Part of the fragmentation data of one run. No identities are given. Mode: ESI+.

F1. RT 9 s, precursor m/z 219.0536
54.9845 42
56.9633 21
71.9482 29
98.9698 999
116.9790 35
158.9866 262
159.0229 188
176.9963 39
177.0324 24
203.1306 23

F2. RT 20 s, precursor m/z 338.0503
71.0336 170
73.0310 30
88.0586 165
90.0561 48
105.0844 37
124.0319 21
141.0568 25
177.0329 995
179.0298 999
196.0532 31
230.0327 37
232.0320 89
283.0338 29
285.0311 127

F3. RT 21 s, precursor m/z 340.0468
71.0385 140
73.0354 75
88.0643 132
90.0609 71
105.0902 29
177.0434 343
179.0403 999
181.0372 369
196.0663 29
232.0417 48
234.0410 38
285.0489 40
287.0428 100

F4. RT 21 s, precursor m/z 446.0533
71.0387 48
88.0640 92
90.0612 24
177.0432 591
179.0395 999
181.0373 170
194.0698 34
196.0669 48
230.0473 62
232.0439 165
234.0415 66
283.0498 135
285.0474 579
286.0496 24
287.0435 410
336.0515 62
338.0505 473
339.0497 27
340.0473 546
342.0430 28
391.0573 58
393.0484 79
395.0477 21
444.0594 32
446.0540 56

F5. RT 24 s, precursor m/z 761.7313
112.8959 458
136.9384 569
218.9463 593
234.9251 457
268.8277 313
270.8218 275
284.9594 322
292.8755 572
294.8735 574
300.9436 497
302.9419 561
308.8416 252
316.9231 795
318.9235 999
319.9179 342
334.8954 415
368.8059 275
416.9087 292
464.9410 463
466.7889 464
481.9361 655
482.9352 307
556.8307 507
580.8773 288
581.9145 461
597.8473 292
663.7227 277
761.7253 725

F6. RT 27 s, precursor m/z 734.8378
112.8960 111
136.9398 144
210.8667 51
218.9434 118
234.9197 65
276.9016 195
292.8751 624
300.9475 151
308.8530 75
316.9230 224
332.8944 49
358.9038 56
382.9460 66
398.9106 47
414.8970 78
456.8802 311
472.8574 246
480.9173 56
480.9378 56
496.9008 45
538.8855 168
554.8597 580
570.8345 196
578.9004 61
578.9210 57
636.8674 318
652.8464 61
734.8376 999

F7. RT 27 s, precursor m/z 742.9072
136.9397 164
202.9675 42
218.9431 235
234.9155 86
268.8356 33
284.9720 147
292.8773 77
300.9472 577
308.8537 31
316.9191 350
382.9506 142
398.9216 189
414.9048 30
464.7820 36
464.9502 345
472.8543 39
480.9272 463
496.8957 53
546.7766 37
546.8047 38
546.9565 100
562.7615 56
562.9291 660
578.9012 406
644.9286 255
660.8901 50
660.9242 52
742.9122 999

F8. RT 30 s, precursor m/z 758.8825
136.9394 133
176.8748 151
176.8798 76
218.9411 316
283.0543 527
300.9443 289
316.9199 999
383.0319 167
414.9063 174
425.1325 293
439.0541 60
449.0618 181
480.9250 531
480.9849 468
496.9089 254
562.9283 338
575.8112 205
578.8056 69
578.9030 205
578.9173 338
578.9431 137
660.8069 366
660.8995 146
660.9436 585
660.9829 366
698.8336 301
698.9597 226
758.8907 235

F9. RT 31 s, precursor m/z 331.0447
120.0801 64
121.0844 36
126.0216 29
136.0747 31
138.0198 28
149.0710 115
150.0745 71
150.0897 52
151.0949 85
153.0347 30
163.0534 32
166.0296 36
181.0633 102
182.0101 33
182.0641 226
183.0650 270
195.0461 35
207.0418 98
225.0543 212
243.0637 77
249.0833 29
251.0366 50
269.0430 210
270.9479 143
287.0560 379
297.1413 35
298.1496 159
331.0453 999

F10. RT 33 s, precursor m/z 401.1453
123.1193 17
138.9399 13
238.0567 19
243.0531 60
244.0690 22
256.0578 27
266.0727 46
281.0984 32
284.0244 24
285.0389 38
298.0478 35
299.0526 15
299.1082 25
301.0709 34
303.0588 31
311.0573 19
316.0662 29
325.1216 15
326.0764 32
328.0537 18
329.0635 277
343.0606 20
343.1227 95
344.0883 67
357.1238 13
366.2624 16
386.1259 83
401.1457 999

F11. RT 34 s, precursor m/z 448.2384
59.0617 196
60.0641 87
105.0679 65
119.0833 42
121.0647 14
129.0539 43
133.0656 320
135.0830 71
151.0723 31
151.0793 39
279.1226 73
283.1197 43
284.0479 138
297.1322 673
387.1810 256
390.0937 163
390.1184 56
411.9804 52
413.1783 116
430.9004 40
431.1795 40
431.2024 337
448.2406 999

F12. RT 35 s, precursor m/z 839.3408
425.1360 309
453.1670 999
839.3377 105

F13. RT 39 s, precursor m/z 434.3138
59.0619 52
107.0854 35
119.0851 392
120.0886 265
121.0913 66
135.0800 154
136.0831 118
137.0865 42
281.1354 20
282.1420 53
283.1436 80
297.1226 21
416.2148 34
417.2170 999
434.3116 350

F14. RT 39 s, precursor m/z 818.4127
119.0850 106
135.0800 25
267.1232 21
281.1359 59
387.1790 272
404.2043 150
415.2105 999
432.2379 503
818.4109 211

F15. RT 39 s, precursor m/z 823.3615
409.1595 243
437.1924 999
453.1659 49
823.3669 227

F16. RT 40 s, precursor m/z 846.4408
119.0853 117
135.0800 33
281.1381 75
415.2104 999
432.2371 439
846.4400 169

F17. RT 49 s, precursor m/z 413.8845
73.0265 61
111.0428 95
119.0853 999
129.0581 82
133.0624 580
134.0656 208
135.0815 303
146.8749 65
232.9884 438
263.1260 597
267.1173 264
267.1413 59
279.1273 150
280.1241 120
285.1311 91
285.1460 364
293.0063 430
294.0077 62
295.1625 93
313.1198 413
341.1940 365
354.0202 608
354.9312 34
354.9511 68
369.1749 845
396.2418 36
396.3050 71
397.2015 751

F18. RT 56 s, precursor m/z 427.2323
59.0626 367
89.0631 27
133.0833 25
134.0873 58
159.0818 82
217.0118 11
221.1333 32
232.9853 22
316.0696 13
373.3086 70
391.3136 114
409.3513 102
410.3186 88
427.2375 999

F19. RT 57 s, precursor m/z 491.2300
59.0631 344
185.1036 12
195.0309 8
232.9789 23
243.0601 28
323.1038 16
369.1115 17
392.9149 24
431.1581 25
431.2341 60
433.1174 31
437.3306 21
473.3755 19
474.2289 26
491.2297 999

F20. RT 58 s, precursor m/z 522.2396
260.9920 57
337.0225 105
385.1645 25
393.0872 387
449.1472 999
466.1738 22
505.2159 123
522.2387 182

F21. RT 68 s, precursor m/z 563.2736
58.8890 5
59.0638 129
116.9707 7
195.0370 79
237.0749 10
321.2031 24
459.3254 14
503.2023 30
503.2885 22
518.3337 15
527.2562 15
563.2753 999

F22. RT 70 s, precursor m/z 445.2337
59.0630 303
116.9703 56
265.1489 53
301.1451 67
316.1889 46
427.3332 27
427.3550 54
428.3087 269
428.3301 54
445.2343 999

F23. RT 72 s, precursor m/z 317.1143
57.0730 178
98.1000 167
98.9783 201
168.1467 87
196.9129 32
196.9248 32
196.9426 32
236.2509 104
256.9649 999
256.9863 72
257.0123 289
274.9798 149
282.2483 264
298.9477 311
300.2531 175
300.2705 78

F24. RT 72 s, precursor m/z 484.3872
81.0726 24
85.1006 25
88.0787 58
89.0618 69
133.0891 37
205.2054 31
229.2223 22
245.2248 23
263.1293 92
273.2451 72
279.2317 54
281.2531 24
299.2418 25
319.2321 39
321.2563 26
327.2041 136
389.3380 50
395.3388 43
397.2028 47
403.3576 173
407.3457 58
413.3410 209
421.3452 33
421.3710 37
431.3508 394
449.3602 349
467.3673 871
484.3884 999

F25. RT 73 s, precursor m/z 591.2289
59.0630 22
116.9669 85
134.9816 37
195.0367 999
531.3389 88
532.2479 48
555.3741 21
591.2331 120

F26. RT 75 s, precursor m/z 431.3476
59.0630 690
59.0854 14
116.9685 35
195.0360 131
237.0811 146
373.1214 45
387.2537 61
414.2836 26
414.3005 34
414.3198 52
431.3495 999

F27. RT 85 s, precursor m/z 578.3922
104.1076 29
184.0738 134
502.3298 59
520.3389 999
578.3921 110

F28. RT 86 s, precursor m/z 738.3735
184.0750 71
526.3214 62
543.3295 44
544.3364 999
738.3627 192

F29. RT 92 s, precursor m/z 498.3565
86.0980 36
125.0005 53
184.0730 999
185.0770 485
186.0774 336
327.2018 27
372.9693 39
480.3375 88
481.3823 67

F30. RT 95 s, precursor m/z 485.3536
71.0878 59
121.0721 51
133.0834 439
177.1169 124
247.2027 110
261.1213 169
263.1317 170
280.2346 156
291.2315 193
291.2478 119
324.3258 126
340.0624 43
359.1988 132
359.2170 264
425.1503 999
427.0155 216
443.1537 147
450.3773 345
467.3859 100
468.3735 252
483.7639 153

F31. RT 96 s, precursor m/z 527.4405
59.0630 230
89.0615 12
104.1085 16
133.0867 16
134.0899 10
168.8107 8
184.0762 17
195.0363 13
269.1615 10
275.2014 5
319.0089 6
327.1916 16
327.2071 38
328.2066 55
349.1799 9
386.2803 12
466.2448 10
467.2013 20
469.3254 17
484.2530 14
491.3147 34
510.3156 15
510.3454 7
510.4072 21
527.4379 999

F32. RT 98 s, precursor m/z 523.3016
86.0975 10
124.9985 15
184.0736 317
185.0770 97
195.0405 7
340.2983 7
505.3511 26
505.4212 12
521.6269 8
521.6620 8
523.3008 999

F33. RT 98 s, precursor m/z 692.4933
89.0613 8
104.1070 7
133.0860 22
165.0913 8
175.0945 6
177.1111 11
184.0738 34
185.0758 8
209.1153 10
221.1420 7
261.2216 18
305.2464 37
349.2697 12
459.2510 28
479.3387 6
480.3351 16
496.3410 36
497.3429 109
498.3467 275
518.3231 106
519.3248 7
535.3024 11
589.1768 19
631.4543 6
632.2527 16
632.2751 15
675.4702 165
692.4930 999

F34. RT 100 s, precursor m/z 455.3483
59.0625 252
71.0896 14
240.2426 17
293.1871 10
313.2786 25
313.2933 30
314.2533 30
314.2775 400
394.2370 22
395.1778 33
402.3300 17
437.2875 128
455.3514 999

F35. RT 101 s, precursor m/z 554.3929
104.1077 26
184.0734 182
478.3286 107
496.3397 999
554.3901 73

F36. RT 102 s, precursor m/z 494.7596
100.1219 192
184.0676 195
184.0831 97
435.1674 999
464.2734 310
472.7645 416
476.3155 523

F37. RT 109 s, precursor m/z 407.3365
89.0613 370
133.0863 616
149.0468 42
177.1118 46
195.0301 146
208.0333 201
223.0689 234
232.9780 159
239.1517 999
282.0567 409
347.0316 259

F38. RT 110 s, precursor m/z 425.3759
89.0609 228
90.0646 51
133.0860 312
134.0898 128
151.0976 39
177.1115 86
178.1155 53
195.1214 33
196.1292 21
239.1495 999
240.1520 784
407.3403 31
408.3402 801

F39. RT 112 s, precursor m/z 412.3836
59.0626 999
83.0903 47
100.1128 143
148.8857 42
149.0220 37
151.0288 35
191.1803 24
217.0197 555
218.0206 491
232.9774 101
232.9874 171
250.9930 34
292.0241 78
293.0074 385
293.1758 214
311.0160 20
311.1850 106
324.0122 41
329.9586 21
352.0429 172
352.2183 78
359.2949 128
377.2577 22
377.2865 33
377.3004 89
395.1840 68
395.3026 205

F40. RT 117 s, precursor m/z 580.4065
104.1078 22
184.0737 104
504.3463 64
522.3567 999
580.4077 121

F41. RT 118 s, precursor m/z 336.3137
57.0723 29
89.0602 355
133.0854 91
151.0968 999
301.2896 63
319.2856 523

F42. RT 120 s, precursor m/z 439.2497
263.1319 23
319.1943 999
320.2013 32
337.2062 153
379.2168 183
439.2452 108

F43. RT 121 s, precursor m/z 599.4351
59.0617 26
319.1948 999
337.2065 136
599.4382 619

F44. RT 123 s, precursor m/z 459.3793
59.0628 371
297.2363 10
302.0257 33
314.9800 30
319.1989 154
338.9731 16
371.1782 41
400.9778 11
401.1908 56
402.0609 40
441.2426 18
442.3343 18
459.3794 999

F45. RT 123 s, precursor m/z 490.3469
59.0625 999
89.0641 47
100.1073 37
240.1711 38
251.2060 59
277.2166 41
296.1958 43
326.2223 112
327.2808 156
373.2844 239
430.2552 214
437.3380 207
447.2411 183
455.3302 26
455.3512 246
473.3460 188
473.3730 81
473.4025 81

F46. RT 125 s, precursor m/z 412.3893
59.0624 651
59.8936 17
93.0707 21
100.1124 50
149.0259 40
151.0251 13
217.0157 206
218.0190 156
232.9800 120
293.0024 32
352.3228 30
395.3098 48
412.3893 999

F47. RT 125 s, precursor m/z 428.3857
59.0623 508
121.0689 11
307.1959 27
308.1919 109
326.2039 14
368.2262 30
369.2085 142
375.3255 55
383.3305 30
411.1763 21
411.3060 47
428.3829 999

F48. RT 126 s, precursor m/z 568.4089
104.1071 30
184.0737 146
374.3019 20
492.3428 59
510.3559 999
568.4078 135

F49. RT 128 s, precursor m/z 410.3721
59.0628 489
113.1331 14
115.0777 13
121.0284 11
149.0250 177
167.0349 18
261.1461 21
279.1590 21
352.3271 11
369.2226 11
375.2567 14
393.2311 86
393.3239 34
410.3749 999

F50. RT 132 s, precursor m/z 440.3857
59.0687 13
89.0606 108
90.0631 49
91.0681 36
127.1112 11
133.0859 147
134.0875 83
135.0851 11
135.0929 23
152.1041 30
177.1150 59
178.1160 52
195.1269 18
196.1223 25
197.1257 34
239.1516 250
240.1550 532
241.1548 538
320.1830 18
320.1956 12
377.3254 13
380.2260 48
387.3214 107
405.2884 20
423.2396 27
423.3577 465
423.3788 76
440.3859 999

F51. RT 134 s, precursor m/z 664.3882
105.0699 45
184.0733 23
259.1723 22
265.1086 62
295.1158 107
399.1758 37
517.2250 105
527.3030 42
531.2737 42
535.2332 169
591.2984 31
647.3564 999
664.3862 690

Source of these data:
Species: Homo sapiens
Sample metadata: material: fasted plasma; clinical group: bipolar disorder (type I); method: positive mode QTOF
Dataset: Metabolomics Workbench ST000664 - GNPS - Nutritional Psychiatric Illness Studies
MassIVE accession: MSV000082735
